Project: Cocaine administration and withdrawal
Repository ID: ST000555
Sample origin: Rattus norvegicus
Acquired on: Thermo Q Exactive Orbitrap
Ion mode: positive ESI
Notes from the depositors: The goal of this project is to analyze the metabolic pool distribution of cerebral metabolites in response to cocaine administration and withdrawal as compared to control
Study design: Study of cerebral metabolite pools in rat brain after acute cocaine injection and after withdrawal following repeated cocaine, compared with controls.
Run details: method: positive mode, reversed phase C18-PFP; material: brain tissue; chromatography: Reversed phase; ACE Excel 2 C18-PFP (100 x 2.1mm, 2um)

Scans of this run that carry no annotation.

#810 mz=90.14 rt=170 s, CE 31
m/e | I(rel)
57.95 | 3
58.99 | 2
60.61 | 16
61.47 | 29
62.07 | 73
72.10 | 100

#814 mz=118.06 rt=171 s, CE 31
m/e | I(rel)
72.18 | 100

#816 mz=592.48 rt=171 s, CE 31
m/e | I(rel)
217.15 | 8
245.13 | 18
416.20 | 8
483.93 | 8
526.91 | 8
531.36 | 20
553.56 | 6
559.26 | 100
560.18 | 9
563.18 | 9
564.06 | 7
579.09 | 40
579.97 | 8
583.62 | 42

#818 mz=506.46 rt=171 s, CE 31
m/e | I(rel)
177.13 | 23
178.09 | 3
205.08 | 29
206.18 | 3
333.11 | 13
334.11 | 3
350.20 | 3
449.27 | 6
450.33 | 3
450.97 | 100
455.31 | 83
477.70 | 2
488.52 | 3
497.70 | 10

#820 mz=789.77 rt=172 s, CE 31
m/e | I(rel)
535.71 | 20
563.24 | 21
673.28 | 19
674.18 | 20
691.24 | 28
702.19 | 20
708.10 | 68
725.14 | 18
739.20 | 16
743.72 | 34
744.96 | 35
751.01 | 25
777.40 | 56
778.13 | 100

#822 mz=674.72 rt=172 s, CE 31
m/e | I(rel)
205.17 | 4
333.17 | 7
542.83 | 7
543.56 | 5
557.93 | 5
563.99 | 21
594.71 | 16
599.50 | 6
600.97 | 100
606.52 | 10
629.03 | 12
631.79 | 11
662.88 | 13
663.77 | 5

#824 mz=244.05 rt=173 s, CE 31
m/e | I(rel)
198.02 | 100
199.04 | 3
226.94 | 7

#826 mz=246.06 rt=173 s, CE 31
m/e | I(rel)
198.10 | 1
199.11 | 10
199.99 | 100
200.98 | 8
227.96 | 2
228.97 | 10

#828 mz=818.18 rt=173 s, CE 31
m/e | I(rel)
460.20 | 11
478.16 | 14
559.13 | 25
560.26 | 12
577.21 | 12
630.22 | 10
644.71 | 68
681.97 | 13
687.47 | 13
736.26 | 9
755.53 | 46
763.64 | 19
768.39 | 100
793.49 | 89

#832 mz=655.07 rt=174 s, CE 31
m/e | I(rel)
478.20 | 4
483.87 | 13
511.49 | 5
559.18 | 7
577.17 | 8
578.22 | 3
595.57 | 7
606.05 | 4
614.85 | 6
623.33 | 5
630.23 | 5
631.25 | 4
644.09 | 5
644.83 | 100

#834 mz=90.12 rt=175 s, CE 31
m/e | I(rel)
57.14 | 13
57.99 | 2
58.87 | 4
61.38 | 36
62.16 | 68
62.91 | 2
70.21 | 1
71.18 | 3
72.09 | 100
73.17 | 4

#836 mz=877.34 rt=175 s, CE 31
m/e | I(rel)
518.00 | 50
649.39 | 28
665.78 | 49
693.37 | 89
717.17 | 34
720.63 | 26
726.49 | 100
791.80 | 92
824.59 | 31
825.22 | 36
830.87 | 57
832.79 | 51
840.73 | 30
863.33 | 37

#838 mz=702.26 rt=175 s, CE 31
m/e | I(rel)
517.91 | 7
592.54 | 5
600.01 | 6
641.77 | 7
644.26 | 5
649.56 | 8
664.62 | 33
665.57 | 100
666.68 | 15
682.45 | 10
683.47 | 6
684.39 | 16
687.34 | 8
693.11 | 6

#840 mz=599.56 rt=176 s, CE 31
m/e | I(rel)
217.19 | 9
245.12 | 13
416.16 | 6
493.18 | 7
533.81 | 4
538.36 | 27
546.10 | 6
562.56 | 10
563.22 | 8
568.70 | 100
570.24 | 5
573.37 | 5
586.14 | 32
590.49 | 45

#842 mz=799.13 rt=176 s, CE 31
m/e | I(rel)
546.13 | 18
550.12 | 22
563.17 | 17
674.38 | 24
691.31 | 20
711.54 | 29
717.41 | 60
752.93 | 38
754.43 | 31
760.27 | 22
760.99 | 15
783.71 | 22
786.91 | 100
787.60 | 35

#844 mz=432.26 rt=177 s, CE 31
m/e | I(rel)
415.14 | 100

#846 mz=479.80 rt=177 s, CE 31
m/e | I(rel)
245.09 | 7
259.38 | 5
268.30 | 8
281.97 | 6
328.97 | 7
332.41 | 5
337.67 | 26
346.25 | 60
416.09 | 11
426.84 | 100
449.31 | 5
454.29 | 15
458.52 | 10
469.11 | 8

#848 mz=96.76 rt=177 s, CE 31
m/e | I(rel)
55.08 | 47
67.18 | 5
69.15 | 77
79.15 | 100
88.13 | 1
97.06 | 7

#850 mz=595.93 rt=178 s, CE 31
m/e | I(rel)
181.06 | 3
217.07 | 8
245.17 | 14
416.25 | 4
488.44 | 4
530.41 | 6
534.89 | 18
557.90 | 7
562.89 | 11
564.07 | 100
568.63 | 6
569.86 | 3
582.69 | 28
586.83 | 31

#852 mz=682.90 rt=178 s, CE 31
m/e | I(rel)
235.15 | 45
263.06 | 30
562.58 | 10
568.67 | 100
605.52 | 32
606.50 | 10
611.35 | 21
612.81 | 18
617.18 | 44
641.83 | 17
648.49 | 10
660.48 | 15
669.76 | 12
673.33 | 17

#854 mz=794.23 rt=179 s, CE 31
m/e | I(rel)
543.10 | 24
546.15 | 23
563.12 | 27
674.29 | 38
691.21 | 35
706.82 | 31
712.63 | 72
732.27 | 33
748.22 | 38
750.06 | 43
756.05 | 29
776.88 | 39
781.96 | 100
782.76 | 83

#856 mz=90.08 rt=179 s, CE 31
m/e | I(rel)
56.93 | 5
57.98 | 2
60.87 | 19
61.87 | 84
69.07 | 1
72.11 | 100
72.93 | 2

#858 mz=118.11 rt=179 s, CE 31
m/e | I(rel)
72.10 | 100

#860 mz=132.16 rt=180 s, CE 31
m/e | I(rel)
86.22 | 100

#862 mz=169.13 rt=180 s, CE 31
m/e | I(rel)
123.13 | 1
137.01 | 1
141.18 | 3
150.14 | 57
151.13 | 100
152.13 | 2

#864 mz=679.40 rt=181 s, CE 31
m/e | I(rel)
235.23 | 61
263.07 | 35
449.13 | 16
488.37 | 11
557.93 | 14
564.06 | 100
578.20 | 17
600.73 | 57
606.57 | 25
609.36 | 21
613.55 | 51
655.72 | 26
666.28 | 13
668.38 | 34

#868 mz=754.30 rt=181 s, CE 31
m/e | I(rel)
478.18 | 19
559.22 | 90
560.15 | 22
577.17 | 18
595.80 | 15
630.28 | 13
669.96 | 26
699.66 | 23
703.74 | 13
704.40 | 100
707.87 | 50
708.62 | 27
738.86 | 17
745.14 | 15

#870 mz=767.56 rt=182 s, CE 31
m/e | I(rel)
520.82 | 19
570.53 | 28
644.68 | 54
663.60 | 25
670.05 | 19
674.27 | 37
681.66 | 29
687.46 | 29
699.03 | 23
728.05 | 23
736.44 | 49
755.43 | 100
756.26 | 43
757.04 | 20

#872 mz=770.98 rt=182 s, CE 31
m/e | I(rel)
600.10 | 4
608.39 | 11
609.37 | 3
649.35 | 4
664.24 | 5
684.20 | 3
693.48 | 48
695.19 | 4
699.29 | 8
717.10 | 33
720.24 | 8
724.27 | 12
726.49 | 100
745.99 | 4

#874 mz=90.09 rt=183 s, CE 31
m/e | I(rel)
57.07 | 5
60.46 | 8
61.24 | 25
62.00 | 83
72.02 | 100
73.15 | 2
90.08 | 5

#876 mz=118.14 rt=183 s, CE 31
m/e | I(rel)
72.09 | 100

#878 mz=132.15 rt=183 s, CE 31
m/e | I(rel)
86.12 | 100

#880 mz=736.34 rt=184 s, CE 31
m/e | I(rel)
377.13 | 44
431.23 | 31
476.33 | 20
568.59 | 65
569.34 | 27
605.53 | 26
678.31 | 19
679.46 | 80
682.85 | 100
701.82 | 20
712.01 | 22
717.40 | 89
718.24 | 25
722.78 | 39

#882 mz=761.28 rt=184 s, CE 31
m/e | I(rel)
478.17 | 13
559.13 | 27
560.20 | 13
568.70 | 51
577.25 | 19
605.49 | 19
630.23 | 14
660.40 | 11
679.38 | 36
706.94 | 19
711.23 | 100
712.48 | 11
717.36 | 65
748.49 | 15

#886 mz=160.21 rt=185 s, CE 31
m/e | I(rel)
114.16 | 100

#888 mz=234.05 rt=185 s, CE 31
m/e | I(rel)
217.18 | 100

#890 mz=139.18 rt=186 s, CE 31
m/e | I(rel)
81.16 | 5
83.16 | 10
93.12 | 2
95.12 | 9
97.27 | 3
98.22 | 1
107.16 | 6
110.15 | 9
111.16 | 54
112.20 | 5
121.02 | 100
122.19 | 4
139.04 | 67

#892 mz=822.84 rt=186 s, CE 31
m/e | I(rel)
316.17 | 55
484.30 | 42
669.41 | 100
670.30 | 34
701.80 | 56
707.13 | 51
743.91 | 80
749.49 | 54
765.81 | 40
778.71 | 35
781.47 | 81
785.66 | 90
787.60 | 68
798.36 | 59

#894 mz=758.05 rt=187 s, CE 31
m/e | I(rel)
377.27 | 10
478.19 | 16
559.22 | 21
560.32 | 11
563.96 | 46
577.22 | 17
600.78 | 12
630.29 | 11
648.28 | 14
655.71 | 11
674.65 | 26
707.85 | 100
712.85 | 48
744.00 | 15

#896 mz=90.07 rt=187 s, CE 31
m/e | I(rel)
57.31 | 5
59.26 | 2
60.48 | 7
61.21 | 24
61.96 | 98
72.00 | 100
72.95 | 2
90.25 | 5

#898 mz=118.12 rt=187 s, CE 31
m/e | I(rel)
72.07 | 100

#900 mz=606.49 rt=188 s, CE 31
m/e | I(rel)
478.10 | 10
492.14 | 9
534.83 | 23
559.07 | 17
562.75 | 18
563.54 | 9
564.21 | 100
567.01 | 11
568.30 | 10
569.25 | 9
577.25 | 21
591.57 | 33
594.78 | 45
595.81 | 30

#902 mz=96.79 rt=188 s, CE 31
m/e | I(rel)
55.03 | 23
67.44 | 1
68.23 | 2
69.16 | 36
79.06 | 100
79.67 | 1
96.94 | 2

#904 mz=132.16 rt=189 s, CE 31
m/e | I(rel)
86.22 | 100

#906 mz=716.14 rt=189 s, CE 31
m/e | I(rel)
520.77 | 29
559.40 | 24
561.62 | 34
570.32 | 46
570.95 | 19
602.08 | 24
605.99 | 55
610.16 | 30
634.96 | 32
651.02 | 30
663.25 | 18
664.06 | 26
670.08 | 100
702.43 | 32

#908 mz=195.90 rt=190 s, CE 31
m/e | I(rel)
149.05 | 1
151.12 | 2
163.92 | 100
167.06 | 2
177.16 | 5
178.05 | 4
179.06 | 2
181.66 | 2

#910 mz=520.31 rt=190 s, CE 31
m/e | I(rel)
265.12 | 1
309.12 | 1
415.27 | 1
459.21 | 1
485.11 | 1
503.17 | 100

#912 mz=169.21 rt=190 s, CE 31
m/e | I(rel)
123.14 | 1
136.94 | 3
141.15 | 5
150.10 | 55
151.08 | 100
152.11 | 2

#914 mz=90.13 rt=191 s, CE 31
m/e | I(rel)
57.19 | 6
60.67 | 6
61.84 | 100
62.62 | 2
70.32 | 2
72.05 | 87
73.10 | 4

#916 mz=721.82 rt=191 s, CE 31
m/e | I(rel)
520.86 | 47
561.58 | 35
570.31 | 65
571.02 | 32
597.09 | 19
605.39 | 18
606.02 | 46
612.86 | 30
617.23 | 31
660.25 | 22
663.56 | 29
679.46 | 100
711.05 | 24
711.76 | 31

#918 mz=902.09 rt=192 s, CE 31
m/e | I(rel)
754.04 | 6
754.86 | 6
763.56 | 6
785.07 | 7
787.25 | 6
798.75 | 6
822.38 | 9
843.36 | 12
852.27 | 100
853.21 | 24
855.52 | 6
877.51 | 11
878.41 | 8
888.84 | 8

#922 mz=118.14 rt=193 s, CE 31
m/e | I(rel)
72.09 | 100

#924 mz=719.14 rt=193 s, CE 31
m/e | I(rel)
521.00 | 52
561.57 | 25
563.73 | 22
570.30 | 55
571.04 | 32
605.83 | 33
606.69 | 40
613.85 | 36
638.47 | 33
655.73 | 40
664.10 | 30
674.89 | 100
706.69 | 29
707.33 | 32

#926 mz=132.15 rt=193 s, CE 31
m/e | I(rel)
86.12 | 100

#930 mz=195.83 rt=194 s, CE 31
m/e | I(rel)
89.15 | 1
133.09 | 1
149.14 | 2
150.12 | 1
151.02 | 2
163.91 | 100
167.11 | 3
177.07 | 5
178.10 | 6
179.06 | 2

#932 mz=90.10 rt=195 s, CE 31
m/e | I(rel)
57.13 | 2
58.06 | 1
58.91 | 3
60.18 | 9
61.00 | 17
61.99 | 100
72.01 | 82
75.53 | 2
90.31 | 2

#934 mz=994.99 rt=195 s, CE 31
m/e | I(rel)
385.12 | 4
822.52 | 4
860.84 | 6
865.85 | 2
866.59 | 100
884.04 | 2
890.19 | 11
921.81 | 2
927.77 | 39
928.58 | 6
944.46 | 2
949.34 | 4
950.55 | 9
951.24 | 3

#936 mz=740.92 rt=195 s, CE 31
m/e | I(rel)
435.13 | 15
515.25 | 22
548.18 | 17
619.13 | 21
624.01 | 33
632.97 | 45
660.32 | 21
668.67 | 100
673.40 | 48
674.01 | 43
677.24 | 47
682.53 | 82
687.29 | 18
723.08 | 16

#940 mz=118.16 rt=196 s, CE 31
m/e | I(rel)
72.09 | 100

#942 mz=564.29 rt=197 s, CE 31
m/e | I(rel)
177.04 | 1
221.09 | 1
264.99 | 2
309.17 | 2
353.15 | 1
459.27 | 1
503.20 | 2
529.12 | 1
547.16 | 100

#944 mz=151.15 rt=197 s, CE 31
m/e | I(rel)
107.09 | 2
123.07 | 100
124.15 | 24
132.13 | 1
133.10 | 1

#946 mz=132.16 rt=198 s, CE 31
m/e | I(rel)
86.14 | 100

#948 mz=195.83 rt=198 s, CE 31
m/e | I(rel)
89.15 | 1
133.12 | 1
149.02 | 1
151.05 | 2
163.97 | 100
167.07 | 2
177.08 | 5
178.02 | 5
179.12 | 2
181.76 | 1

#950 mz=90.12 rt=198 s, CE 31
m/e | I(rel)
56.97 | 4
58.12 | 3
59.31 | 2
61.40 | 66
62.16 | 64
72.08 | 100
73.07 | 3
90.02 | 7

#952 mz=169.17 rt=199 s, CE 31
m/e | I(rel)
109.14 | 1
113.15 | 2
123.11 | 2
124.12 | 2
136.99 | 4
141.14 | 8
150.14 | 73
151.09 | 100
152.09 | 3

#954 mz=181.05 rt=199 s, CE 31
m/e | I(rel)
121.09 | 2
132.16 | 3
133.14 | 60
134.15 | 100
135.17 | 27
137.15 | 3
138.18 | 4
148.35 | 7
149.11 | 57
152.07 | 4
153.12 | 4
162.06 | 9
163.06 | 21
164.02 | 5

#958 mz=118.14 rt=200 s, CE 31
m/e | I(rel)
72.10 | 100

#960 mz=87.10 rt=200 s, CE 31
m/e | I(rel)
55.15 | 1
59.22 | 1
69.09 | 100

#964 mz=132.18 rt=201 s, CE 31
m/e | I(rel)
86.12 | 100

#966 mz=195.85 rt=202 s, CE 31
m/e | I(rel)
133.09 | 1
151.12 | 1
163.94 | 100
167.13 | 1
177.18 | 4
178.08 | 5
179.05 | 1
181.88 | 1

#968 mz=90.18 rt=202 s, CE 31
m/e | I(rel)
58.09 | 3
59.05 | 3
60.37 | 11
61.48 | 48
62.13 | 70
72.17 | 100
73.13 | 4
90.24 | 6

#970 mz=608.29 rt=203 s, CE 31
m/e | I(rel)
221.01 | 1
265.07 | 2
309.06 | 2
353.08 | 2
397.30 | 4
398.31 | 2
441.02 | 1
485.07 | 1
503.28 | 1
547.31 | 1
573.07 | 1
591.19 | 100

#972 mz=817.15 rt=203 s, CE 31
m/e | I(rel)
319.16 | 54
387.19 | 43
447.12 | 23
583.30 | 60
584.37 | 17
594.02 | 22
648.93 | 14
658.09 | 24
696.37 | 15
731.52 | 14
758.59 | 100
759.68 | 33
799.59 | 44
800.46 | 20

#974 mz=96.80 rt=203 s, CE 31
m/e | I(rel)
55.10 | 45
67.21 | 7
68.12 | 14
69.08 | 79
77.92 | 1
79.10 | 100
97.05 | 18

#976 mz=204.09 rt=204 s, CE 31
m/e | I(rel)
132.22 | 1
158.14 | 73
185.97 | 100

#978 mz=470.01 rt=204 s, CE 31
m/e | I(rel)
396.18 | 100
397.09 | 58
398.18 | 16
407.15 | 31
408.22 | 22
423.10 | 46
424.12 | 20
425.15 | 50
426.25 | 16
433.16 | 15
437.69 | 15
451.08 | 73
452.13 | 53
453.28 | 17

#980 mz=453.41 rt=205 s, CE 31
m/e | I(rel)
209.20 | 12
210.21 | 4
226.21 | 6
227.24 | 1
336.26 | 7
337.27 | 2
343.37 | 1
417.39 | 2
435.37 | 100
436.35 | 33

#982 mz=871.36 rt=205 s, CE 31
m/e | I(rel)
518.14 | 100
567.58 | 18
595.50 | 21
644.96 | 21
665.61 | 28
685.12 | 26
708.59 | 27
750.22 | 19
783.48 | 27
819.91 | 21
820.66 | 23
824.65 | 85
846.55 | 47
850.37 | 19

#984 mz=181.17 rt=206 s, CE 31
m/e | I(rel)
132.26 | 2
133.17 | 57
134.12 | 100
135.12 | 34
136.12 | 5
148.96 | 2
160.96 | 2
161.98 | 3
162.98 | 2

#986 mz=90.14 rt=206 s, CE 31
m/e | I(rel)
57.27 | 3
59.12 | 2
60.82 | 19
61.43 | 22
62.05 | 83
72.09 | 100
73.15 | 4

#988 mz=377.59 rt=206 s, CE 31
m/e | I(rel)
135.23 | 27
136.18 | 22
239.23 | 21
243.18 | 54
268.23 | 35
269.24 | 52
314.18 | 20
331.23 | 46
333.15 | 86
334.23 | 49
347.21 | 23
359.29 | 100
360.28 | 63
377.24 | 22

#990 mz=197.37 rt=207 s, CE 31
m/e | I(rel)
124.01 | 100
135.09 | 3
136.68 | 3
150.25 | 2
161.17 | 3
164.12 | 5
165.22 | 5
166.14 | 2
168.03 | 8
169.23 | 4
178.05 | 2
179.09 | 22
180.15 | 9
197.08 | 3

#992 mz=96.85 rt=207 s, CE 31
m/e | I(rel)
55.04 | 100
69.21 | 30
79.10 | 62

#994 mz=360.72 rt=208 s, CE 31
m/e | I(rel)
263.22 | 10
303.44 | 6
312.29 | 31
313.24 | 39
314.25 | 35
315.17 | 11
316.42 | 20
317.16 | 100
318.21 | 16
327.48 | 10
328.30 | 9
341.23 | 10
342.19 | 34
343.20 | 29

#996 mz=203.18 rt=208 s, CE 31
m/e | I(rel)
121.11 | 6
127.03 | 4
141.87 | 4
144.11 | 16
155.35 | 5
156.14 | 17
157.17 | 11
159.02 | 100
160.16 | 7
175.14 | 4
176.25 | 3
184.48 | 8
185.17 | 16
186.21 | 13

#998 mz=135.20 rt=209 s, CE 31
m/e | I(rel)
73.18 | 1
89.17 | 100
103.05 | 1
107.11 | 3
117.21 | 2
135.16 | 11

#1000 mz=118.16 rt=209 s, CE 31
m/e | I(rel)
72.09 | 100

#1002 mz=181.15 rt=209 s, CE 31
m/e | I(rel)
132.35 | 6
133.15 | 62
134.13 | 100
135.11 | 26
136.11 | 2
149.03 | 2
160.90 | 3
161.97 | 4
163.02 | 1

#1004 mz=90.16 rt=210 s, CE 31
m/e | I(rel)
57.22 | 3
58.24 | 4
59.82 | 2
61.31 | 68
62.08 | 85
72.03 | 100
73.24 | 4
90.09 | 7

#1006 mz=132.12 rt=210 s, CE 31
m/e | I(rel)
86.11 | 100

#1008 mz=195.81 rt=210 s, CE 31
m/e | I(rel)
89.20 | 2
133.17 | 3
134.17 | 2
135.17 | 2
149.13 | 2
150.16 | 2
151.12 | 3
163.33 | 20
164.00 | 100
167.14 | 3
177.10 | 9
178.07 | 13
179.18 | 3
181.59 | 3
